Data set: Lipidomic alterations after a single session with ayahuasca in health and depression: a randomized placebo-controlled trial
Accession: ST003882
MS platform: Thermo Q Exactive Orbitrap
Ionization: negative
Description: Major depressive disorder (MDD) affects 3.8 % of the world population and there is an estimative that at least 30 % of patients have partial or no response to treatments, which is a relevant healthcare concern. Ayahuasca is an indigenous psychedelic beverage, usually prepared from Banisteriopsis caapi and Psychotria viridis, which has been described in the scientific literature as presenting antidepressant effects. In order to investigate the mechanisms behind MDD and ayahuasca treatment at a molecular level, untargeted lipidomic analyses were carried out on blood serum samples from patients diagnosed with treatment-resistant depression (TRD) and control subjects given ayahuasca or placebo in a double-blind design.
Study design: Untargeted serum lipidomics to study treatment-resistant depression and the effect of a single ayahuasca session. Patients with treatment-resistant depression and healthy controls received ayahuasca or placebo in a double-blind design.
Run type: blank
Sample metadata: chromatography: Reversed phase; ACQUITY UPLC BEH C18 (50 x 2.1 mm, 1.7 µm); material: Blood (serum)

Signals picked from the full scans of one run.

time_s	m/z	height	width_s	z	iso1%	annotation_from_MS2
3	126.905	1.7e6	4	-	-
9	141.011	4.6e5	13	-	-
13	141.017	9.2e7	169	-	-
13	223.020	4.2e6	52	1	8
13	148.970	4.4e5	476	-	-
15	387.026	6.9e5	23	-	-
15	143.991	4.7e5	53	-	-
15	144.028	4.3e5	16	-	-
16	146.966	3.2e7	486	-	-
16	167.932	5.8e6	13	-	-
16	142.020	4.1e6	154	-	-
16	305.023	1.7e6	35	1	11
16	143.021	8.1e5	84	-	-
16	141.021	5.2e5	32	-	-
19	127.001	3.0e6	150	-	-
20	141.011	5.7e5	20	-	-
33	167.932	5.5e6	10	-	-
33	141.011	5.8e5	13	-	-
40	141.011	4.4e5	33	-	-
44	158.989	4.5e5	21	-	-
45	200.945	4.5e5	6	-	-
46	156.991	6.0e6	22	-	-
46	178.963	4.7e5	5	-	-
59	154.947	5.6e6	199	-	-
59	123.902	4.7e5	271	-	-
63	186.974	5.1e5	4	-	-
113	141.011	4.3e5	20	-	-
118	143.108	2.0e6	79	-	-	C8H15O2-
135	370.869	1.0e6	196	-	-
147	287.911	4.6e5	237	-	-
156	167.932	5.6e6	128	-	-
156	364.889	8.0e5	239	-	-
163	270.926	4.8e5	69	-	-
168	313.931	3.2e6	405	-	-
169	286.912	2.7e6	423	-	-
169	374.992	2.6e6	39	1	12
169	238.989	5.1e5	19	-	-
169	216.992	4.5e5	41	-	-
170	201.026	2.5e7	29	1	10
170	283.029	2.1e6	30	1	16
170	359.015	1.9e6	20	1	20
170	124.991	9.6e5	142	-	-
170	456.995	7.2e5	41	-	-
170	237.992	5.0e5	30	-	-
171	236.992	3.1e6	30	-	-
171	254.949	1.8e6	27	-	-
171	187.010	9.8e5	27	-	-
172	391.908	1.2e6	218	-	-
182	143.108	2.1e6	60	-	-	C8H15O2-
182	138.020	1.2e6	180	-	-
184	346.879	4.6e5	260	-	-
193	124.991	8.4e5	7	-	-
206	116.929	6.1e5	162	-	-
222	143.108	1.9e6	69	-	-	C8H15O2-
234	194.906	5.7e5	149	-	-
235	154.947	4.5e6	46	-	-
272	167.932	6.0e6	111	-	-
273	154.947	3.6e6	34	-	-
280	172.958	8.5e6	175	-	-
282	167.932	6.1e6	94	-	-
290	143.108	1.8e6	10	-	-	C8H15O2-
300	124.991	1.0e6	232	-	-
437	167.932	5.9e6	112	-	-
479	158.975	1.4e6	119	-	-
481	547.261	8.9e5	53	-	-
485	659.550	4.3e5	21	-	-
485	842.591	4.6e5	36	-	-
488	686.569	5.7e5	52	-	-
491	761.581	1.1e6	28	1	46
491	845.611	6.1e5	44	-	-
492	546.259	2.5e6	68	-	-
492	115.921	8.1e5	78	-	-
492	490.251	6.9e5	73	-	-
495	520.241	5.8e5	82	-	-
498	844.608	1.2e6	48	-	-	PC 36:2, C44H84NO8P [M+CH3COO]-
498	521.237	8.0e5	80	-	-
499	470.280	2.8e6	80	1	25
499	437.276	5.3e5	41	-	-
499	465.430	4.9e5	20	-	-
500	468.282	4.6e7	86	-	-
500	489.247	2.1e6	80	-	-
500	519.240	1.7e6	82	-	-
500	337.236	4.8e5	11	-	-
502	279.233	8.4e5	46	-	-
503	469.284	1.3e7	84	-	-
504	661.526	1.2e6	24	-	-
504	311.295	5.9e5	47	-	-
511	389.309	1.3e7	59	-	-
511	124.991	2.2e6	45	-	-
511	683.594	1.1e6	50	-	-
511	662.528	7.9e5	22	1	33
512	519.279	4.2e6	76	1	33
512	491.243	9.4e5	82	-	-
513	459.328	6.4e5	36	-	-
514	390.312	3.1e6	54	-	-
515	375.293	6.2e5	36	-	-
515	465.042	4.9e5	9	-	-
516	365.266	8.3e5	48	-	-
516	684.597	5.6e5	18	-	-
518	659.550	4.8e5	24	-	-
520	465.575	5.1e5	6	-	-
524	775.613	5.6e5	8	-	-
524	391.316	4.3e5	35	-	-
527	509.357	5.3e5	16	-	-
529	281.249	1.4e6	4	1	22
530	453.288	1.6e6	60	-	-
530	539.325	8.0e5	49	-	-
532	465.572	5.7e5	31	-	-
535	137.027	5.1e5	9	-	-
535	217.014	4.7e5	9	-	-
535	466.344	5.2e5	6	-	-
535	465.046	4.7e5	10	-	-
536	469.311	6.3e5	32	-	-
536	547.296	5.3e5	14	-	-
537	483.264	9.4e5	58	-	-
537	465.307	3.4e8	61	1	35	C23H45O9-
537	405.286	8.6e6	61	1	24
537	493.338	5.9e6	96	1	32
537	543.285	2.8e6	57	1	39
537	689.558	2.0e6	25	1	58
537	853.589	1.1e6	10	1	57
537	543.229	9.1e5	14	1	49
537	603.251	8.7e5	32	1	48
537	620.297	7.8e5	84	-	-
537	465.037	6.2e5	16	1	40
537	693.247	4.9e5	13	1	56
537	480.325	4.5e5	52	-	-
538	451.292	2.1e7	61	1	26
538	443.260	1.1e7	73	1	28
538	442.265	8.6e6	69	-	-
538	616.326	5.1e6	91	-	-
538	585.331	8.0e5	46	-	-
538	639.264	6.2e5	6	-	-
538	216.992	4.4e5	6	-	-
538	521.277	4.3e5	18	-	-
539	507.478	7.4e5	15	-	-
540	556.304	1.2e6	88	-	-
540	547.313	9.8e5	61	-	-
543	137.027	5.2e5	6	-	-
543	454.292	4.3e5	28	-	-
543	445.258	6.2e5	31	1	32
543	531.285	5.3e5	70	1	39
543	216.992	4.3e5	8	-	-
545	441.263	3.1e7	74	-	-
545	615.324	1.0e7	98	-	-
545	468.308	5.3e6	61	-	-
545	591.280	4.5e6	60	-	-
545	555.303	2.4e6	98	-	-
545	593.277	2.1e6	76	-	-
545	479.322	1.4e6	76	-	-
545	601.308	1.0e6	86	-	-
545	675.291	6.6e5	4	-	-
545	466.275	6.4e5	61	-	-
545	459.328	5.7e5	19	1	42
545	697.326	5.2e5	18	-	-
545	509.359	4.7e5	4	-	-
545	339.327	4.5e5	35	-	-
545	617.323	2.1e6	87	1	37
545	669.296	1.1e6	27	1	58
546	495.337	4.6e5	61	-	-
550	594.278	9.2e5	25	-	-
552	864.576	2.5e6	27	-	-	PC 38:6, C46H80NO8P [M+CH3COO]-
552	592.282	1.8e6	91	-	-
552	602.310	5.0e5	26	-	-
552	557.300	4.9e5	29	-	-
553	496.313	1.1e6	76	-	-
553	866.582	4.5e5	16	-	-
557	865.579	1.5e6	27	-	-
558	639.568	4.9e5	9	-	-
565	216.992	5.4e5	19	-	-
566	618.299	4.0e6	88	1	42
578	217.013	4.2e5	9	-	-
579	202.029	4.7e5	9	-	-
582	146.966	1.3e7	70	-	-
582	216.992	4.9e5	32	-	-
588	235.954	4.7e5	53	-	-
600	667.600	3.7e6	13	1	48
600	643.555	9.7e5	15	1	53
601	670.574	1.5e6	13	1	42
601	842.583	8.6e5	19	-	-
604	840.576	5.1e6	21	-	-
604	549.525	5.6e5	32	1	55
607	841.580	2.8e6	20	-	-
609	137.027	5.7e5	65	-	-
612	507.354	1.9e7	21	1	36
612	510.329	2.0e6	41	1	37
612	483.310	1.6e6	36	1	38
612	447.334	4.8e5	15	-	-
614	509.354	1.2e6	21	1	31
617	317.037	1.6e6	148	-	-
617	367.358	8.2e5	24	-	-
617	137.027	6.3e5	7	-	-
617	377.058	6.7e5	56	-	-
617	216.992	5.0e5	24	-	-
619	137.027	7.0e5	8	-	-
622	643.355	5.8e5	18	-	-
622	766.288	5.4e5	11	-	-
622	311.902	5.1e5	40	-	-
622	742.298	5.0e5	18	-	-
622	526.332	4.7e5	16	-	-
